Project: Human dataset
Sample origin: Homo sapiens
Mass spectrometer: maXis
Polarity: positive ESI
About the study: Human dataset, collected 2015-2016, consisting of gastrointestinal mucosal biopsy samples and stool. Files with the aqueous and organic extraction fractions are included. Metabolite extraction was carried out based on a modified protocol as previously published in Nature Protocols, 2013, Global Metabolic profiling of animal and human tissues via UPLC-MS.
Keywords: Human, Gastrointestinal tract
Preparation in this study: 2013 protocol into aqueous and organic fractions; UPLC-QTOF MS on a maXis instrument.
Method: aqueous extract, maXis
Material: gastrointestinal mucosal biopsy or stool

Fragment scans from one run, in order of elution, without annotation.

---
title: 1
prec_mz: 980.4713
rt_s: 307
mass_to_charge: [129.103,186.124,232.143,244.094,260.091,270.170,283.179,286.105,328.192,331.126,346.143,357.143,384.155,402.166,403.170,487.253,511.276,515.250,539.333,540.337,614.325,702.397]
y: [40.5,21.1,16.0,17.0,52.9,20.0,93.9,21.9,16.3,26.2,24.5,17.4,25.7,100.0,18.2,20.9,15.8,49.8,71.5,16.9,24.0,33.7]

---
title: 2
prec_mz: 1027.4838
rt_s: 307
mass_to_charge: [230.116,253.125,260.091,283.179,284.183,331.125,332.109,357.145,374.168,384.152,402.164,445.205,487.254,497.237,515.247,560.222,614.318,615.323,812.333,860.380,959.450,1027.485]
y: [18.6,16.8,37.5,64.1,17.3,44.3,16.8,23.9,27.8,26.1,100.0,20.8,20.3,19.9,62.1,16.9,20.9,21.9,25.4,16.5,32.8,22.9]

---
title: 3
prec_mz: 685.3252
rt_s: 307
mass_to_charge: [110.072,120.082,129.103,136.076,145.061,147.076,159.091,166.087,168.069,169.065,185.126,189.084,213.089,227.100,229.119,260.091,303.099,374.168,384.154,402.160,486.194,622.037]
y: [60.0,100.0,83.7,94.0,40.6,30.0,30.0,54.8,31.0,32.6,45.5,51.4,31.0,38.8,36.7,36.4,30.0,39.5,38.2,48.8,31.0,34.1]

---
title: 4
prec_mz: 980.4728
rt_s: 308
mass_to_charge: [129.103,186.123,232.144,260.089,283.178,284.181,286.105,331.128,346.145,357.144,374.171,384.154,402.165,442.279,487.253,515.247,539.334,540.340,614.318,702.396,942.464,959.456]
y: [28.4,25.8,15.7,57.6,72.1,34.1,19.0,35.8,32.0,20.0,20.3,36.0,100.0,16.0,15.3,70.1,65.8,15.4,21.2,15.1,13.9,14.0]

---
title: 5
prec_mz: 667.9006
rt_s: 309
mass_to_charge: [110.072,115.089,120.078,129.104,133.087,144.077,155.095,166.090,175.100,177.114,185.092,188.108,213.087,214.125,221.141,243.134,254.146,287.148,339.204,607.325,622.035,623.032]
y: [17.3,8.6,7.6,15.6,58.3,19.8,8.6,30.9,20.5,26.5,13.2,8.6,9.2,7.8,17.4,7.7,8.0,10.9,8.0,9.3,100.0,11.5]

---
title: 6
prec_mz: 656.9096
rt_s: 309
mass_to_charge: [102.068,110.074,120.079,129.103,131.083,133.086,140.069,144.076,146.092,155.098,157.098,159.094,166.091,177.113,187.104,192.114,201.121,212.105,254.148,416.299,443.256,454.245]
y: [37.8,23.6,29.7,100.0,21.4,92.1,23.0,51.5,26.3,26.0,24.4,22.2,29.5,63.6,22.6,22.8,22.4,36.8,23.6,23.4,24.9,21.6]

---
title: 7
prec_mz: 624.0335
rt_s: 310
mass_to_charge: [477.987,540.005,558.015,622.029]
y: [4.9,10.1,3.8,100.0]

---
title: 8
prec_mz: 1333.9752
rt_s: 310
mass_to_charge: [102.055,120.080,166.086,167.089,195.112,205.064,227.102,231.110,233.059,259.089,277.117,295.127,296.163,324.153,356.143,425.202,453.196,582.237,685.249,814.291,979.372,980.376]
y: [26.6,89.6,100.0,20.0,23.7,23.3,21.3,36.9,68.2,30.2,94.9,40.9,18.9,64.1,21.2,18.6,69.9,51.1,42.6,33.3,50.6,18.8]

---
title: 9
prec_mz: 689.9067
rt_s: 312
mass_to_charge: [110.072,117.092,120.079,129.102,133.086,136.077,143.120,144.076,159.091,166.089,177.111,187.109,188.100,221.138,227.102,235.113,297.151,355.164,454.233,540.019,602.018,606.309]
y: [24.2,23.4,26.4,61.7,100.0,23.6,37.7,71.0,24.6,27.0,54.5,28.8,34.1,31.7,24.0,28.2,32.9,26.0,39.5,25.2,52.4,35.5]

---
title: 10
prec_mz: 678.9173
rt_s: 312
mass_to_charge: [120.079,129.103,133.085,136.077,143.083,144.074,146.093,155.100,156.086,157.099,168.057,177.112,199.112,201.125,221.131,226.118,227.103,244.088,309.189,377.210,441.198,459.227]
y: [47.1,43.2,100.0,26.1,25.2,45.5,57.4,45.5,25.4,23.4,21.9,94.6,23.2,28.8,30.0,22.7,27.2,26.6,21.9,26.1,23.2,27.2]

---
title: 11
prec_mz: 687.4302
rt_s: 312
mass_to_charge: [120.081,121.082,129.101,133.083,136.075,141.102,144.080,159.090,166.089,169.097,173.091,177.111,197.162,212.139,219.080,226.085,228.129,237.134,242.185,243.131,257.202,355.162]
y: [47.8,24.1,100.0,51.0,43.6,32.7,33.4,33.4,42.5,27.8,40.1,24.6,30.6,27.6,35.7,27.4,27.6,29.9,23.7,33.4,28.1,24.4]

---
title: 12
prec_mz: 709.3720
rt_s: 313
mass_to_charge: [102.054,110.072,120.080,129.102,136.075,159.089,177.110,183.146,192.099,201.122,209.142,213.086,217.080,225.097,226.117,240.133,241.078,251.153,268.164,358.151,402.159,484.223]
y: [32.9,40.6,39.2,100.0,52.0,38.1,30.6,20.3,20.3,44.4,27.7,42.8,20.3,82.2,27.0,28.4,24.5,27.5,22.5,30.8,22.7,22.8]

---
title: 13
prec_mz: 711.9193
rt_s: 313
mass_to_charge: [110.072,120.079,124.077,129.102,132.081,132.099,133.085,134.088,136.076,144.076,155.097,166.089,175.095,177.111,185.095,188.102,195.083,210.114,213.086,221.139,232.130,444.732]
y: [26.2,21.4,23.3,24.1,18.0,22.2,100.0,17.5,29.5,59.6,23.9,67.2,29.5,89.8,18.6,49.8,18.7,20.0,24.6,37.1,21.4,17.2]

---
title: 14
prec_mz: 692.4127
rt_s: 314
mass_to_charge: [102.065,110.072,113.058,114.055,116.067,120.081,124.081,129.102,133.087,136.074,146.091,147.113,175.096,177.109,187.114,199.125,201.119,213.083,221.142,243.134,461.735,602.018]
y: [46.3,32.4,21.1,20.5,18.8,22.5,36.0,57.9,100.0,41.4,32.3,23.3,20.7,53.9,21.1,20.9,24.6,28.6,21.1,19.5,23.0,39.6]

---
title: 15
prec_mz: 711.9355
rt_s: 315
mass_to_charge: [110.073,120.084,129.066,129.104,133.090,136.079,141.109,144.078,159.097,166.090,169.100,169.136,177.114,187.148,201.131,215.144,226.122,243.139,244.096,260.111,300.123,512.201]
y: [38.6,62.9,35.6,100.0,49.2,55.1,25.0,30.5,31.5,26.6,23.2,30.8,55.8,30.9,27.5,42.5,38.1,26.3,26.9,64.0,26.8,24.9]

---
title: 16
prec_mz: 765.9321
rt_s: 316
mass_to_charge: [110.074,120.082,129.105,136.079,173.133,186.126,187.147,197.134,201.127,215.142,229.126,240.140,243.138,260.110,300.125,303.109,329.185,373.198,401.174,549.310,652.331,668.918]
y: [26.0,21.0,100.0,34.5,24.6,23.5,39.6,21.9,47.5,17.5,21.1,23.3,21.6,38.6,21.4,24.6,21.0,35.0,18.7,24.0,17.7,16.8]

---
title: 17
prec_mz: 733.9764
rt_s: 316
mass_to_charge: [102.073,110.077,120.087,129.110,131.078,133.093,134.095,136.085,144.083,159.103,166.099,173.096,175.105,177.122,183.157,188.111,210.126,212.116,221.149,229.151,260.122,287.187]
y: [17.2,29.2,18.1,36.9,13.1,100.0,20.1,18.1,47.1,17.7,41.4,13.0,20.9,81.6,17.1,19.5,16.3,17.4,43.9,14.6,23.8,14.2]

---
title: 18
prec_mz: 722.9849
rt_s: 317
mass_to_charge: [110.078,119.055,129.070,129.109,133.094,136.083,144.084,146.102,166.099,177.123,186.134,187.153,195.124,199.117,201.135,215.150,221.152,245.091,256.144,260.118,265.175,298.184]
y: [28.8,14.9,21.2,100.0,84.7,47.5,37.9,20.4,23.9,47.7,19.5,24.5,18.2,18.4,21.8,17.7,22.8,15.8,23.4,20.7,26.4,15.1]

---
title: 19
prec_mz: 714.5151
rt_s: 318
mass_to_charge: [102.060,104.058,110.077,120.087,129.109,136.083,149.082,186.134,187.154,197.140,201.134,203.078,215.150,233.177,240.148,244.107,260.121,286.119,300.136,357.195,373.208,661.442]
y: [15.8,17.7,23.0,21.1,100.0,30.8,21.2,19.9,33.6,15.2,17.1,12.5,26.9,12.0,18.9,15.6,46.8,12.6,13.0,12.7,15.9,14.5]

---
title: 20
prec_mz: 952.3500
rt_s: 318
mass_to_charge: [102.061,104.058,129.109,149.081,185.103,186.134,187.154,201.135,215.150,243.146,260.120,261.123,300.136,344.201,357.195,373.211,401.188,725.962,790.017,790.515,791.020,854.048]
y: [10.0,18.1,48.5,34.4,11.1,12.4,42.7,18.6,36.5,21.2,100.0,13.2,19.5,14.6,15.1,39.3,11.2,15.6,12.2,12.3,10.5,10.8]

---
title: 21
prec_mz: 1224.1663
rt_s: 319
mass_to_charge: [104.057,129.110,149.081,187.152,215.152,260.120,261.121,261.173,298.192,373.212,374.214,520.291,619.359,674.927,675.438,731.464,782.499,903.562,909.563,910.228,1017.126,1017.629]
y: [16.0,25.2,22.5,25.2,15.8,100.0,20.0,15.2,18.7,45.5,15.2,19.0,14.4,18.1,14.9,19.7,18.1,20.6,14.6,24.1,18.9,16.6]

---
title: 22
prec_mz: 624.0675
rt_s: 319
mass_to_charge: [478.016,540.036,558.046,622.065]
y: [4.7,11.3,4.1,100.0]

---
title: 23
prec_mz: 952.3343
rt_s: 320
mass_to_charge: [104.056,120.085,129.107,136.080,149.080,187.151,201.130,215.147,229.128,233.173,243.090,260.116,261.118,300.130,344.194,373.203,383.167,401.182,520.279,725.952,726.457,790.002]
y: [24.6,15.4,41.7,12.9,24.4,58.1,25.0,30.5,17.3,12.5,15.9,100.0,19.5,12.9,11.9,30.4,11.9,14.4,12.7,18.5,16.7,13.2]

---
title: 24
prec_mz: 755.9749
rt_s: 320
mass_to_charge: [110.075,120.085,129.107,133.092,136.080,144.083,167.089,177.120,183.119,183.158,187.153,188.110,197.144,211.148,226.128,227.114,229.125,230.132,290.178,309.159,386.213,697.351]
y: [52.7,100.0,73.4,62.4,67.0,32.5,31.3,40.0,34.4,29.4,29.9,50.6,30.1,39.1,44.2,42.6,40.2,29.4,33.4,30.1,29.9,36.7]

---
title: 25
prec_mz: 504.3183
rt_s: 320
mass_to_charge: [102.072,104.056,111.077,120.083,124.086,133.092,155.101,168.113,177.116,178.147,179.117,214.170,221.143,233.180,261.165,263.123,386.759,404.802,413.326,415.259,444.777,474.273]
y: [54.2,15.6,22.3,55.0,33.0,77.5,16.3,17.0,100.0,19.3,17.4,16.3,23.9,15.8,20.2,17.9,21.1,17.7,16.3,22.5,16.1,25.9]

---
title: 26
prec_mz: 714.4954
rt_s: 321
mass_to_charge: [102.057,104.056,110.074,120.084,129.106,136.080,149.079,159.096,186.129,187.149,197.134,200.145,201.129,215.145,233.172,240.142,242.156,260.113,261.167,300.128,358.164,373.198]
y: [13.9,16.4,26.3,50.0,100.0,45.2,16.9,15.7,19.8,28.4,12.4,10.8,19.2,15.1,16.3,12.8,10.9,42.7,13.7,12.2,11.3,10.8]

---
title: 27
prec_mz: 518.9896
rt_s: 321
mass_to_charge: [102.070,124.086,129.106,133.090,134.092,144.082,146.096,166.094,174.077,177.116,188.109,189.052,210.124,221.144,233.071,265.176,331.181,349.196,391.204,450.245,454.256,507.296]
y: [19.1,12.0,14.1,100.0,18.2,33.8,16.9,22.2,9.8,31.8,10.5,9.4,9.9,17.0,10.0,10.6,9.7,8.3,9.2,10.4,12.4,8.7]

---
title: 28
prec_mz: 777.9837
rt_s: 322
mass_to_charge: [102.058,104.055,110.075,120.084,129.106,136.079,149.079,177.117,183.116,186.129,187.149,197.134,200.146,201.130,215.147,228.175,240.141,243.088,260.113,300.126,373.198,725.949]
y: [25.4,29.7,29.9,21.5,100.0,38.3,36.0,18.5,17.6,26.3,49.7,23.4,31.6,29.5,39.9,18.0,26.3,22.9,83.3,26.2,29.8,32.1]

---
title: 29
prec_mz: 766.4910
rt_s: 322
mass_to_charge: [102.058,104.056,110.074,120.084,129.106,130.055,130.069,136.079,159.096,173.095,195.093,201.128,207.120,229.125,233.172,240.105,240.139,242.192,243.149,244.098,257.205,358.163]
y: [11.0,14.2,12.3,67.1,100.0,10.4,9.9,40.0,16.9,13.6,13.6,13.2,10.5,10.2,17.0,21.4,14.9,14.4,11.0,13.7,11.1,12.8]

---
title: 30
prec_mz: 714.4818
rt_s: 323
mass_to_charge: [102.056,104.054,110.072,120.082,129.104,136.077,149.075,157.100,159.094,186.127,187.146,200.142,201.126,203.070,215.142,225.128,228.174,229.119,233.167,244.095,260.110,373.190]
y: [13.6,9.0,16.8,40.5,100.0,36.9,13.9,9.1,21.7,12.0,23.5,13.2,11.1,9.8,12.0,8.8,9.3,8.6,11.5,13.1,35.0,11.1]

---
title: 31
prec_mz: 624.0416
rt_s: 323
mass_to_charge: [393.974,477.995,540.013,558.023,622.038]
y: [3.8,4.6,11.5,3.9,100.0]

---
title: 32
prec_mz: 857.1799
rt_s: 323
mass_to_charge: [102.055,104.054,110.073,120.082,129.104,136.078,157.098,183.113,185.094,186.127,187.147,201.123,215.143,227.109,260.109,300.125,304.120,373.194,401.168,661.412,725.938,854.513]
y: [28.5,26.7,44.6,69.4,89.8,52.2,23.1,26.6,29.5,25.9,53.8,49.3,48.3,25.6,100.0,37.4,27.0,40.2,31.7,28.7,36.7,24.6]

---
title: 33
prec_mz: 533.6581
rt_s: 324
mass_to_charge: [102.069,120.082,124.080,133.088,144.078,146.094,155.105,159.003,166.091,177.114,188.104,199.098,221.142,232.166,255.148,259.086,265.171,303.147,391.197,393.206,437.237,481.282]
y: [21.0,17.5,39.2,100.0,56.1,18.8,19.6,18.8,53.5,92.3,29.5,17.9,20.4,15.0,16.1,17.1,30.0,15.7,22.8,15.2,19.6,18.4]

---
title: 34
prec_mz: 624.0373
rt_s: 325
mass_to_charge: [393.973,475.994,477.991,540.009,558.019,622.033]
y: [3.1,3.5,4.6,12.3,3.7,100.0]

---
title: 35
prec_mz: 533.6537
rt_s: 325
mass_to_charge: [75.936,102.068,103.051,120.082,124.081,125.097,129.104,131.069,133.087,137.062,144.078,146.029,146.097,155.101,166.059,168.107,171.128,177.115,303.186,324.165,379.931,464.269]
y: [12.7,69.9,12.5,17.3,69.4,11.9,19.9,16.5,98.9,12.5,23.0,13.7,13.7,19.9,18.2,12.5,12.5,100.0,12.9,16.1,12.9,12.4]

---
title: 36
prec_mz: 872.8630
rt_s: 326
mass_to_charge: [110.072,129.103,130.066,136.076,159.092,169.133,173.129,186.125,197.130,200.103,201.123,217.081,226.155,237.128,245.077,251.101,258.111,312.156,366.130,373.134,581.828,634.341]
y: [22.4,34.6,12.7,100.0,42.4,23.9,13.1,17.3,15.1,8.9,18.5,11.3,11.2,9.4,12.9,18.3,12.6,18.1,11.9,9.0,9.0,10.9]

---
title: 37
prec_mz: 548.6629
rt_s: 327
mass_to_charge: [102.066,111.042,111.071,116.057,127.083,131.070,133.086,134.089,139.005,144.076,146.090,166.091,167.096,174.073,177.112,184.139,188.105,199.091,221.137,234.097,419.725,481.255]
y: [27.4,16.1,33.9,16.9,15.9,19.7,90.8,19.3,14.6,50.8,16.3,20.9,15.3,22.6,100.0,13.8,22.6,23.4,26.6,14.2,14.7,14.6]

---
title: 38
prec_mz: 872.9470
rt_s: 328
mass_to_charge: [110.072,120.080,129.103,130.065,130.105,136.075,155.081,159.091,169.132,186.123,197.129,201.122,203.067,226.154,235.144,237.125,245.076,251.102,258.107,312.153,366.129,581.827]
y: [16.5,10.3,37.5,17.2,10.3,100.0,11.4,61.6,25.8,18.8,11.1,14.5,10.4,18.8,13.5,10.0,11.8,12.8,10.6,20.0,13.0,12.5]

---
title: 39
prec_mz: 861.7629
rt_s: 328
mass_to_charge: [110.071,120.080,129.102,136.075,147.113,155.081,159.091,181.103,186.121,209.104,230.149,248.114,248.161,266.123,337.195,365.194,408.232,428.248,436.231,446.259,447.262,861.758]
y: [62.7,48.6,45.7,44.7,41.2,39.8,32.5,30.2,24.8,57.6,31.6,27.7,59.3,32.8,55.6,79.3,31.1,28.6,39.9,91.1,29.6,100.0]

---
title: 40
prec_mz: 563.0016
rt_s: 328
mass_to_charge: [96.061,102.068,110.067,113.061,114.055,124.079,133.086,134.089,144.076,146.095,155.100,177.112,188.101,199.095,210.117,217.087,221.138,240.130,288.204,323.187,330.168,349.174]
y: [13.8,15.7,19.2,22.3,17.1,34.0,87.2,13.6,28.7,22.3,23.5,100.0,31.2,20.2,25.4,14.0,13.6,15.5,16.1,15.9,17.1,17.5]

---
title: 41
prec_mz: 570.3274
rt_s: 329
mass_to_charge: [98.027,102.067,124.082,128.113,129.102,133.085,136.077,144.077,166.089,171.114,177.112,182.054,188.102,221.135,254.161,283.179,284.125,349.187,437.221,481.258,525.297,564.820]
y: [15.2,36.0,23.7,15.2,19.4,65.4,15.4,100.0,30.6,14.0,66.3,18.6,22.6,22.4,17.5,14.0,18.2,19.8,14.3,14.8,20.8,18.6]

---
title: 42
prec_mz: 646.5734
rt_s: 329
mass_to_charge: [102.054,110.071,120.080,129.102,130.086,136.076,147.113,171.113,181.102,201.086,209.103,248.114,248.160,266.123,282.145,337.196,349.206,365.191,408.235,436.229,446.259,622.293]
y: [14.5,56.2,53.9,20.4,18.7,100.0,17.1,13.0,13.5,17.0,35.0,13.4,43.3,33.0,14.5,17.7,14.7,26.4,14.6,16.8,54.9,32.9]

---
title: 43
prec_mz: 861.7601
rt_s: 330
mass_to_charge: [110.071,120.080,129.102,130.085,136.076,147.112,157.096,181.103,209.103,221.139,226.120,230.149,248.160,266.122,337.196,349.207,365.192,408.234,436.227,446.258,622.293,861.762]
y: [87.4,73.2,81.4,37.8,81.6,37.8,33.6,47.4,57.2,31.0,35.6,38.6,100.0,54.2,82.5,35.3,66.3,57.3,84.1,70.5,38.1,85.8]

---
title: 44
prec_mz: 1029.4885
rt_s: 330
mass_to_charge: [129.102,136.077,260.085,283.177,313.117,331.121,343.702,346.139,357.135,374.166,379.208,384.154,402.160,403.160,497.234,515.243,615.325,686.396,687.397,849.450,860.378,959.445]
y: [31.2,19.7,45.5,82.0,22.1,68.1,19.5,19.7,25.9,25.3,27.5,45.5,100.0,24.4,22.2,75.4,19.4,62.0,29.2,23.2,24.2,26.9]

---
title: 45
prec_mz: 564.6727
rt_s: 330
mass_to_charge: [102.067,103.053,120.081,124.078,129.100,131.050,133.085,138.087,146.094,155.096,160.100,166.081,177.114,187.112,209.143,228.136,258.109,372.143,401.120,441.195,479.076,494.237]
y: [39.7,11.3,16.2,44.0,16.8,10.9,100.0,10.9,30.8,10.6,14.6,12.8,32.5,11.8,10.2,11.4,9.8,10.3,9.9,14.3,13.1,10.2]

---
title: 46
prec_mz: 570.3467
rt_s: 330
mass_to_charge: [102.068,120.081,124.082,129.101,130.067,131.068,133.086,144.077,146.093,155.095,166.087,168.104,175.119,177.112,179.123,186.083,211.110,233.093,335.131,380.747,417.234,537.227]
y: [24.2,16.4,17.1,16.4,10.5,10.2,100.0,25.1,18.9,20.7,11.4,13.7,12.3,43.5,10.3,15.6,8.8,8.6,9.0,9.3,9.4,9.0]

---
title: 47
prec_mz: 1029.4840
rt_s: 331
mass_to_charge: [129.102,136.073,171.114,186.123,216.101,260.088,283.175,328.188,331.125,346.140,357.147,374.162,379.206,384.150,402.161,501.227,515.242,686.394,687.404,849.451,860.383,959.450]
y: [30.3,25.7,20.3,21.7,17.3,43.5,100.0,22.9,32.7,19.1,19.1,26.5,21.5,37.7,62.7,22.3,62.8,38.3,29.0,18.2,21.0,20.5]

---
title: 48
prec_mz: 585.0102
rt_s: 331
mass_to_charge: [102.067,115.078,120.080,124.081,133.085,134.089,136.075,144.077,146.096,155.100,166.089,168.106,177.112,178.117,190.117,201.125,221.136,437.244,525.284,557.320,558.016,559.010]
y: [32.4,13.8,10.7,16.6,100.0,9.5,10.6,22.7,25.2,12.1,17.2,16.7,57.4,13.8,10.3,11.2,24.4,10.2,14.3,11.0,18.6,11.0]

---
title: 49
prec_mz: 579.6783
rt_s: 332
mass_to_charge: [102.068,111.071,113.057,117.089,120.079,124.081,133.086,135.101,142.089,146.095,152.058,155.097,168.105,175.098,177.110,177.144,178.116,190.117,199.126,234.129,371.231,434.706]
y: [54.6,10.1,15.2,15.3,14.5,57.0,100.0,9.9,13.9,35.6,12.1,26.5,15.2,19.8,37.4,10.2,13.8,9.5,8.9,10.2,9.4,9.1]

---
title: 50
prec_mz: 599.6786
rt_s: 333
mass_to_charge: [102.068,110.071,120.080,124.082,129.102,133.085,134.088,144.078,146.095,166.088,168.104,173.127,177.111,188.099,190.117,221.137,243.122,253.164,286.141,295.146,437.237,569.304]
y: [29.0,30.4,41.8,40.8,40.2,93.4,36.2,38.0,59.6,48.2,25.6,26.8,100.0,50.0,32.4,35.8,24.4,23.2,28.2,25.8,26.2,23.6]

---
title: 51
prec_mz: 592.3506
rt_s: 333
mass_to_charge: [102.067,109.054,111.072,117.090,120.082,124.080,129.103,130.064,132.106,133.087,134.085,142.090,144.076,146.091,152.058,155.101,177.113,190.125,221.136,329.879,356.186,398.187]
y: [50.4,12.2,16.7,10.6,14.6,29.1,17.9,14.2,10.8,100.0,19.1,9.9,11.4,26.4,12.5,20.3,30.9,11.4,12.3,15.5,11.6,11.2]

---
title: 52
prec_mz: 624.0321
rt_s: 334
mass_to_charge: [477.987,540.004,558.014,622.029]
y: [4.2,10.9,3.9,100.0]

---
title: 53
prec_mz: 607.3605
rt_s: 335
mass_to_charge: [102.066,124.080,129.100,131.075,133.086,146.092,155.098,159.094,166.097,175.093,177.114,197.127,199.120,201.125,251.115,284.192,294.184,312.168,319.140,320.110,352.166,409.189]
y: [46.0,16.0,13.7,14.8,100.0,33.0,22.5,16.2,14.7,13.8,46.7,15.0,20.0,16.5,13.8,20.0,15.8,13.8,19.7,12.8,12.7,12.7]

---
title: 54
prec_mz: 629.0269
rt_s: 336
mass_to_charge: [102.063,110.070,129.104,133.086,136.079,144.076,146.093,160.113,166.090,167.079,173.124,177.111,185.091,190.123,217.084,221.137,235.104,251.142,357.190,463.246,489.307,523.271]
y: [23.4,19.5,24.1,100.0,15.1,46.6,18.5,16.7,27.2,18.1,19.3,43.2,21.3,15.5,16.2,19.0,16.2,23.4,16.7,17.6,14.9,14.9]

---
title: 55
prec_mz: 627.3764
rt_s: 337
mass_to_charge: [102.068,120.081,129.102,131.071,133.084,146.092,155.097,159.090,177.110,178.117,188.105,212.107,240.135,259.170,347.172,354.180,532.286,541.018,542.006,624.034,624.111,625.038]
y: [25.5,25.7,34.8,18.9,50.9,23.3,13.5,18.5,38.4,14.3,21.5,15.6,17.1,14.1,13.8,12.8,14.6,13.1,15.8,100.0,12.6,21.5]

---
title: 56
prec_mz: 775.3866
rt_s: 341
mass_to_charge: [110.071,120.082,129.101,130.063,130.106,136.074,141.107,143.118,157.133,159.093,169.132,199.107,200.142,213.085,226.119,226.154,235.108,235.149,300.148,312.153,462.746,667.294]
y: [25.0,68.1,100.0,31.7,29.6,49.3,30.8,24.3,24.3,24.7,30.6,27.7,23.5,25.2,29.8,38.1,30.8,22.4,27.9,25.8,28.1,24.9]

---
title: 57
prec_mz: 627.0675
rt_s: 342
mass_to_charge: [101.070,120.079,129.101,136.076,147.073,154.050,166.086,171.075,189.084,214.101,215.130,217.080,239.105,247.106,269.933,304.114,542.005,543.014,615.325,623.024,624.031,625.036]
y: [14.8,20.5,31.8,59.3,23.4,11.9,14.1,12.4,42.7,17.2,14.5,20.1,12.4,18.6,12.0,14.5,16.5,18.1,12.0,21.2,100.0,20.2]

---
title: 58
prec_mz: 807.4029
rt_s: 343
mass_to_charge: [110.072,120.080,129.102,130.061,136.076,138.054,141.101,143.083,155.078,159.092,167.080,171.113,173.093,173.127,185.093,187.074,201.121,226.116,235.117,243.099,245.079,524.260]
y: [27.8,49.6,82.5,30.1,100.0,26.7,26.5,28.2,29.9,49.1,25.4,31.4,31.6,36.7,33.5,28.9,41.0,37.2,31.4,41.0,30.8,28.9]

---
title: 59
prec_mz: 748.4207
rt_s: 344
mass_to_charge: [120.080,129.103,143.116,159.092,171.113,187.070,244.089,249.121,255.133,279.167,284.198,300.154,334.139,341.214,357.177,442.264,447.220,452.246,470.259,504.249,578.316,617.324]
y: [77.2,31.1,37.9,41.4,55.6,43.5,31.1,37.6,34.5,100.0,47.5,88.7,46.9,45.9,43.5,58.2,32.9,30.8,58.2,30.5,32.1,35.3]

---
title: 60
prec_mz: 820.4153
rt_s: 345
mass_to_charge: [110.071,115.088,120.079,129.101,130.064,136.076,159.091,173.092,183.149,185.092,195.114,201.125,215.142,216.095,227.104,231.099,240.135,270.150,288.129,292.131,456.254,701.386]
y: [51.5,24.8,30.2,100.0,31.0,86.0,52.6,25.6,25.0,24.6,28.2,29.7,31.9,28.2,32.5,27.1,29.9,23.1,32.3,23.1,24.1,27.2]
